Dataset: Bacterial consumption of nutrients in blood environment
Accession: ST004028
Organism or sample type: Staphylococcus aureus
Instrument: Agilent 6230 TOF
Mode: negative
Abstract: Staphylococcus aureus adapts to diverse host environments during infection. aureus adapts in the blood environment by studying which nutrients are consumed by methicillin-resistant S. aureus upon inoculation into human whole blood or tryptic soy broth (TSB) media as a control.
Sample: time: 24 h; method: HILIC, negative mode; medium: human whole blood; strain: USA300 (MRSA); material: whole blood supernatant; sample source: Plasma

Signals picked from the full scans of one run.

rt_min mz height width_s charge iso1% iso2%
11.56 356.180 6.6e3 12 - - -
11.56 308.919 5.8e3 37 - - -
11.57 526.855 1.1e4 46 - - -
11.57 662.824 8.1e3 43 - - -
11.57 756.810 7.9e3 44 - - -
11.57 588.888 7.1e3 18 - - -
11.57 746.789 7.1e3 47 - - -
11.57 442.894 6.8e3 49 - - -
11.57 680.800 5.8e3 49 - - -
11.59 458.868 1.1e4 53 - - -
11.61 213.939 2.5e4 102 - - -
11.61 238.931 1.6e4 49 - - -
11.62 301.068 9.8e3 17 - - -
11.62 242.942 7.1e3 29 - - -
11.62 105.961 6.9e3 56 - - -
11.66 286.027 2.5e4 27 - - -
11.66 307.149 2.4e4 8 1 22 -
11.66 194.974 2.2e4 59 - - -
11.66 223.045 2.1e4 35 - - -
11.66 1021.664 1.1e4 10 - - -
11.66 248.039 1.0e4 70 - - -
11.66 192.936 8.8e3 35 - - -
11.66 270.053 8.2e3 21 - - -
11.66 224.997 8.2e3 8 - - -
11.66 197.024 7.3e3 11 - - -
11.66 333.932 6.2e3 8 - - -
11.66 289.055 5.9e3 14 - - -
11.67 135.970 2.7e4 166 - - -
11.67 283.008 2.3e4 25 - - -
11.67 220.952 1.9e4 10 - - -
11.67 339.218 1.5e4 13 1 34 -
11.67 266.942 1.5e4 8 - - -
11.67 188.968 1.3e4 22 - - -
11.67 421.145 1.2e4 5 - - -
11.67 226.047 1.2e4 26 - - -
11.67 334.931 1.1e4 25 - - -
11.67 265.942 1.0e4 70 - - -
11.67 342.997 9.6e3 8 - - -
11.67 178.945 9.3e3 13 - - -
11.67 349.061 8.4e3 6 - - -
11.67 365.034 8.2e3 13 - - -
11.67 295.042 7.9e3 7 - - -
11.67 375.141 7.3e3 5 - - -
11.67 501.005 6.7e3 5 - - -
11.67 344.992 6.4e3 10 - - -
11.67 205.965 6.4e3 26 - - -
11.67 177.064 5.9e3 30 - - -
11.69 318.116 2.1e4 34 - - -
11.69 96.969 2.0e4 94 - - -
11.69 156.962 1.9e4 25 - - -
11.69 145.971 1.9e4 38 - - -
11.69 286.950 1.8e4 19 - - -
11.69 160.955 1.3e4 19 - - -
11.69 297.045 1.2e4 6 - - -
11.69 159.064 1.2e4 6 - - -
11.69 89.024 1.1e4 43 - - -
11.69 192.974 1.0e4 18 - - -
11.69 203.966 9.8e3 22 - - -
11.69 288.948 8.5e3 15 - - -
11.69 296.969 8.5e3 9 - - -
11.71 274.949 3.1e4 10 - - -
11.71 325.183 3.0e4 149 1 25 -
11.71 172.946 1.8e4 48 - - -
11.71 141.985 1.1e4 46 - - -
11.71 157.008 1.0e4 39 - - -
11.71 1038.006 9.5e3 76 - - -
11.71 203.054 9.1e3 7 - - -
11.71 219.959 8.9e3 10 - - -
11.71 284.012 7.7e3 7 - - -
11.71 240.930 6.9e3 25 - - -
11.71 92.928 6.9e3 60 - - -
11.71 304.052 6.6e3 5 - - -
11.72 124.990 2.0e4 54 - - -
11.72 297.151 1.4e4 121 1 33 -
11.72 517.257 6.9e3 50 - - -
11.74 182.029 2.6e4 14 - - -
11.74 274.176 2.4e4 6 - - -
11.74 549.079 2.2e4 13 1 24 23
11.74 130.960 1.5e4 9 - - -
11.74 178.841 1.5e4 84 - - -
11.74 493.017 1.3e4 13 - - -
11.74 250.128 8.8e3 6 - - -
11.74 180.839 8.6e3 43 - - -
11.74 446.902 6.8e3 8 - - -
11.74 81.978 6.0e3 75 - - -
11.76 155.007 2.8e4 16 - - -
11.76 136.862 2.1e4 29 - - -
11.76 605.142 1.1e4 23 - - -
11.76 394.892 1.0e4 26 - - -
11.76 514.891 7.6e3 17 - - -
11.77 132.952 3.3e4 23 - - -
11.77 213.937 3.0e4 11 - - -
11.77 291.166 2.9e4 10 1 18 -
11.77 190.928 2.8e4 9 - - -
11.77 103.976 2.5e4 33 - - -
11.77 160.976 2.4e4 20 - - -
11.77 294.950 2.2e4 15 - - -
11.77 134.948 1.6e4 18 - - -
11.77 362.939 1.4e4 6 - - -
11.77 150.947 8.6e3 12 - - -
11.77 189.932 7.4e3 7 - - -
11.77 63.989 6.0e3 29 - - -
11.79 119.946 3.0e4 24 - - -
11.79 172.940 2.2e4 19 - - -
11.79 153.973 2.0e4 28 - - -
11.79 497.303 7.5e3 26 - - -
11.79 492.891 6.7e3 4 - - -
11.81 180.896 2.5e4 17 - - -
11.81 126.880 1.3e4 16 - - -
11.81 424.906 1.1e4 12 - - -
11.81 273.956 6.0e3 16 - - -
11.82 356.921 2.0e4 85 - - -
11.82 258.920 1.7e4 8 - - -
11.84 175.963 1.5e4 11 - - -
11.84 326.910 1.1e4 36 - - -
11.84 128.877 1.0e4 16 - - -
11.84 508.869 9.4e3 64 - - -
11.84 182.892 9.3e3 15 - - -
11.84 300.919 6.8e3 13 - - -
11.84 528.865 6.2e3 10 - - -
11.84 470.897 5.9e3 7 - - -
11.86 440.886 1.7e4 74 - - -
11.86 90.130 1.1e4 13 - - -
11.86 121.943 9.6e3 28 - - -
11.86 278.910 8.2e3 13 - - -
11.86 243.949 6.2e3 23 - - -
11.87 638.823 8.3e3 23 - - -
11.87 430.862 6.5e3 8 - - -
11.89 718.303 1.1e4 10 1 41 -
11.89 554.864 1.0e4 12 - - -
11.89 456.865 8.8e3 76 - - -
11.89 237.983 8.7e3 31 - - -
11.89 168.867 6.2e3 6 - - -
11.92 216.945 7.3e3 5 - - -
11.92 690.786 6.5e3 13 - - -
11.94 700.798 7.6e3 64 - - -
11.94 654.805 7.4e3 64 - - -
11.94 191.945 6.8e3 25 - - -
11.94 250.960 6.7e3 10 - - -
11.96 388.878 1.1e4 37 - - -
11.96 586.822 9.5e3 64 - - -
11.96 518.836 8.9e3 74 - - -
11.96 460.879 8.2e3 30 - - -
11.96 265.944 6.1e3 6 - - -
11.97 674.801 9.3e3 67 - - -
11.97 648.796 8.2e3 59 - - -
11.97 524.847 7.9e3 63 - - -
11.97 522.850 7.3e3 15 - - -
11.99 716.779 7.1e3 65 - - -
12.01 1021.629 1.1e4 13 - - -
12.01 191.943 8.3e3 16 - - -
12.01 216.949 8.3e3 6 - - -
12.01 548.849 8.2e3 15 - - -
12.01 560.822 7.3e3 48 - - -
12.02 495.303 1.3e4 25 - - -
12.02 522.322 6.5e3 32 - - -
12.02 692.777 5.9e3 39 - - -
12.04 570.843 1.5e4 67 - - -
12.04 294.885 1.2e4 48 - - -
12.04 1022.606 8.6e3 10 - - -
12.04 259.947 7.5e3 7 - - -
12.04 231.955 5.8e3 15 - - -
12.06 544.844 1.1e4 78 - - -
12.06 294.945 8.0e3 9 - - -
12.06 482.871 7.0e3 28 - - -
12.06 324.926 6.7e3 11 - - -
12.06 220.958 6.6e3 27 - - -
12.06 758.761 6.6e3 53 - - -
12.07 284.929 2.4e4 38 - - -
12.07 215.013 1.9e4 18 - - -
12.07 300.924 1.1e4 14 - - -
12.07 298.936 8.2e3 17 - - -
12.07 132.919 8.0e3 10 - - -
12.07 145.974 7.9e3 15 - - -
12.07 318.914 7.9e3 36 - - -
12.07 330.923 7.8e3 21 - - -
12.07 628.807 7.4e3 18 - - -
12.07 342.921 6.5e3 29 - - -
12.07 286.936 6.1e3 12 - - -
12.09 268.936 1.1e4 36 - - -
12.09 318.919 8.7e3 13 - - -
12.09 612.828 8.6e3 30 - - -
12.09 690.782 6.4e3 51 - - -
12.11 216.953 8.6e3 10 - - -
12.12 188.892 2.6e4 15 - - -
12.12 190.894 2.2e4 5 - - -
12.12 248.851 2.1e4 22 - - -
12.12 198.922 9.9e3 7 - - -
12.12 656.871 9.1e3 10 - - -
12.12 146.902 8.7e3 12 - - -
12.12 192.924 8.1e3 26 - - -
12.12 252.843 7.1e3 15 - - -
12.12 412.890 6.6e3 15 - - -
12.14 248.849 2.4e4 17 - - -
12.14 140.866 1.9e4 20 - - -
12.14 246.852 1.8e4 22 - - -
12.14 192.888 1.5e4 15 - - -
12.14 250.847 1.4e4 18 - - -
12.14 186.854 1.1e4 15 - - -
12.14 197.852 1.1e4 13 - - -
12.14 262.934 9.5e3 42 - - -
12.14 195.854 8.5e3 16 - - -
12.17 199.849 7.2e3 17 - - -
12.17 420.894 6.3e3 28 - - -
12.19 289.938 1.4e4 52 - - -
12.19 590.834 8.8e3 69 - - -
12.19 694.786 7.1e3 51 1 45 -
12.19 658.817 6.4e3 24 - - -
12.21 1021.582 1.1e4 15 - - -
12.21 424.889 7.1e3 25 - - -
12.21 720.789 6.3e3 29 - - -
12.24 278.909 8.7e3 18 - - -
12.24 420.890 7.1e3 61 - - -
12.24 362.918 6.2e3 11 - - -
12.26 538.832 1.1e4 47 - - -
12.29 258.930 1.7e4 29 - - -
12.29 1021.620 1.1e4 6 - - -
12.29 408.875 1.1e4 46 - - -
12.29 233.951 6.2e3 46 - - -
12.31 548.849 1.4e4 36 1 34 -
12.31 622.807 7.0e3 30 - - -
12.32 190.889 1.4e4 14 - - -
12.32 111.861 7.4e3 13 - - -
12.32 198.922 6.0e3 11 - - -
12.34 564.829 1.6e4 49 - - -
12.34 632.816 1.4e4 54 1 27 -
12.36 418.891 2.7e4 64 1 28 -
12.36 522.849 8.8e3 50 - - -
12.36 460.876 7.7e3 33 - - -
12.36 668.789 7.3e3 53 - - -
12.36 532.866 6.0e3 12 - - -
12.36 435.874 5.8e3 46 - - -
12.37 388.883 1.1e4 20 - - -
12.37 616.834 1.0e4 62 1 34 38
12.37 736.771 6.8e3 49 - - -
12.37 286.927 5.8e3 18 - - -
12.39 658.812 6.4e3 37 - - -
12.39 220.961 5.9e3 12 - - -
12.41 502.858 2.4e4 65 - - -
12.42 606.816 1.3e4 66 - - -
12.42 392.894 1.0e4 73 - - -
12.42 305.918 9.4e3 51 - - -
12.42 554.853 7.6e3 42 - - -
12.42 234.945 6.6e3 44 - - -
12.44 1037.997 8.7e3 56 - - -
12.44 652.803 6.7e3 55 - - -
12.46 278.913 7.9e3 19 - - -
12.46 678.803 6.2e3 41 - - -
12.47 208.967 9.6e3 18 - - -
12.49 476.858 1.4e4 74 - - -
12.49 132.952 8.8e3 10 - - -
12.49 340.925 7.1e3 8 - - -
12.49 132.918 5.9e3 13 - - -
12.51 262.938 8.6e3 11 - - -
12.56 610.823 6.5e3 24 - - -
12.57 486.877 1.5e4 69 - - -
12.57 258.933 1.5e4 33 - - -
12.59 340.929 8.4e3 6 - - -
12.59 396.912 7.1e3 6 - - -
12.61 388.892 9.6e3 27 - - -
12.62 580.817 5.9e3 39 - - -
12.64 110.984 1.3e4 37 - - -
12.66 378.138 2.1e4 6 1 23 -
12.66 136.986 1.2e4 31 - - -
12.66 132.949 1.1e4 8 - - -
12.66 638.821 7.9e3 40 - - -
12.66 184.949 6.6e3 22 - - -
12.67 186.964 9.5e3 13 - - -
12.67 612.825 7.9e3 43 - - -
12.67 189.959 7.4e3 17 - - -
12.67 243.947 6.9e3 80 - - -
12.69 276.944 7.3e3 13 - - -
12.69 396.908 6.9e3 15 - - -
12.69 550.851 6.5e3 20 - - -
12.69 181.862 6.1e3 11 - - -
12.69 480.872 5.9e3 37 - - -
12.71 190.947 1.3e4 11 - - -
12.71 414.887 1.0e4 66 - - -
12.71 155.977 9.9e3 24 - - -
12.71 194.966 6.9e3 6 - - -
12.71 189.954 6.2e3 12 - - -
12.71 492.856 6.1e3 34 - - -
12.72 220.961 1.4e4 63 - - -
12.72 90.132 1.1e4 7 - - -
12.72 402.902 8.7e3 8 - - -
12.72 196.951 6.9e3 27 - - -
12.74 202.963 1.2e4 23 - - -
12.74 346.905 9.9e3 53 - - -
12.74 168.956 8.4e3 11 - - -
12.74 182.977 8.0e3 28 - - -
12.74 538.839 5.9e3 6 - - -
12.75 292.937 1.9e4 66 - - -
12.75 267.939 8.2e3 56 - - -
12.75 354.970 6.3e3 26 - - -
12.75 450.867 6.0e3 12 - - -
12.77 171.834 1.2e4 22 - - -
12.77 350.922 9.5e3 55 - - -
12.77 528.858 6.9e3 60 - - -
12.77 622.804 6.5e3 28 - - -
12.79 306.935 2.8e4 37 - - -
12.79 386.897 1.1e4 36 - - -
12.79 360.913 8.3e3 50 - - -
12.79 246.943 6.6e3 22 - - -
12.79 382.897 6.5e3 42 - - -
12.79 560.827 6.4e3 23 - - -
12.80 412.893 1.2e4 45 - - -
12.80 402.896 9.2e3 25 - - -
12.80 276.947 9.1e3 8 - - -
12.80 262.946 8.7e3 12 - - -
12.80 516.851 6.7e3 29 - - -
12.82 538.832 8.5e3 8 - - -
12.82 262.942 8.0e3 16 - - -
12.82 338.975 7.8e3 45 - - -
12.82 248.847 6.8e3 9 - - -
12.84 294.887 8.9e3 10 - - -
12.85 254.940 2.5e4 23 - - -
12.85 190.950 1.1e4 8 - - -
12.85 408.882 7.7e3 19 - - -
12.85 416.876 7.1e3 32 - - -
12.85 444.872 6.0e3 17 - - -
12.85 574.826 5.9e3 24 - - -
12.85 512.849 5.9e3 20 - - -
12.87 334.921 1.8e4 54 - - -
12.87 164.835 1.3e4 19 - - -
12.87 283.937 7.3e3 55 - - -
12.87 554.841 6.4e3 5 - - -
12.87 536.838 5.9e3 13 - - -
12.89 291.942 7.6e3 37 - - -
12.89 136.994 6.2e3 4 - - -
12.89 315.923 5.9e3 8 - - -
12.90 162.838 3.4e4 19 - - -
12.90 178.963 1.7e4 5 - - -
12.90 176.957 1.2e4 67 - - -
12.90 358.919 9.0e3 91 - - -
12.92 340.925 1.6e4 46 - - -
12.92 318.920 1.1e4 56 - - -
12.92 162.962 8.2e3 30 - - -
12.92 460.874 7.9e3 22 - - -
12.92 205.957 7.3e3 40 - - -
12.92 450.861 6.2e3 16 - - -
12.94 316.928 2.7e4 56 - - -
12.95 324.927 2.0e4 38 - - -
12.95 342.925 1.1e4 40 - - -
12.95 410.895 8.2e3 166 - - -
12.95 408.889 7.9e3 7 - - -
12.95 424.883 6.5e3 29 - - -
12.97 321.205 3.2e4 8 1 20 37
12.97 250.946 2.6e4 41 - - -
12.97 308.931 1.9e4 85 - - -
12.97 176.832 1.1e4 9 - - -
12.97 299.932 1.0e4 21 - - -
12.97 376.903 7.3e3 44 - - -
12.99 399.222 1.5e4 7 1 27 -
12.99 348.225 9.5e3 9 - - -
12.99 1038.014 8.3e3 6 - - -
12.99 416.893 6.4e3 9 - - -
13.00 300.923 2.4e4 47 - - -
13.00 224.945 1.4e4 30 - - -
13.00 326.917 1.2e4 60 - - -
13.00 482.868 7.3e3 69 - - -
13.00 432.869 6.2e3 27 - - -
13.00 322.918 5.8e3 9 - - -
13.02 400.902 9.1e3 103 - - -
13.02 482.860 6.4e3 23 - - -
13.02 315.925 6.0e3 35 - - -
13.02 1023.583 5.8e3 15 - - -
13.04 194.967 1.6e4 13 - - -
13.04 392.896 8.9e3 140 - - -
13.04 378.139 7.4e3 7 - - -
13.04 362.903 7.2e3 11 - - -
13.04 283.934 6.7e3 9 - - -
13.05 137.001 8.6e3 15 - - -
13.05 252.949 6.5e3 7 - - -
13.07 176.953 1.4e4 16 - - -
13.07 206.963 9.6e3 15 - - -
13.07 462.868 6.2e3 61 - - -
13.07 418.889 6.0e3 8 - - -
13.09 302.918 8.8e3 50 - - -
13.09 374.904 7.0e3 7 - - -
13.10 232.940 1.6e4 8 - - -
13.12 376.906 8.6e3 21 - - -
13.14 211.968 1.2e4 120 - - -
13.14 258.926 8.9e3 50 - - -
13.15 362.909 7.9e3 11 - - -
13.15 281.935 5.8e3 4 - - -
13.17 252.944 7.0e3 7 - - -
13.19 474.853 6.7e3 22 - - -
13.19 186.957 6.4e3 13 - - -
13.20 283.005 2.0e4 155 - - -
13.20 135.970 9.1e3 149 - - -
13.20 217.017 6.5e3 21 - - -
13.22 252.942 6.6e3 26 - - -
13.24 144.924 1.2e4 96 - - -
13.25 414.882 1.0e4 100 - - -
13.25 474.860 7.2e3 39 - - -
13.27 178.955 1.5e4 12 - - -
13.27 322.912 6.2e3 36 - - -
13.29 186.970 6.8e3 10 - - -
13.29 434.871 5.9e3 17 - - -
13.30 374.911 8.8e3 20 - - -
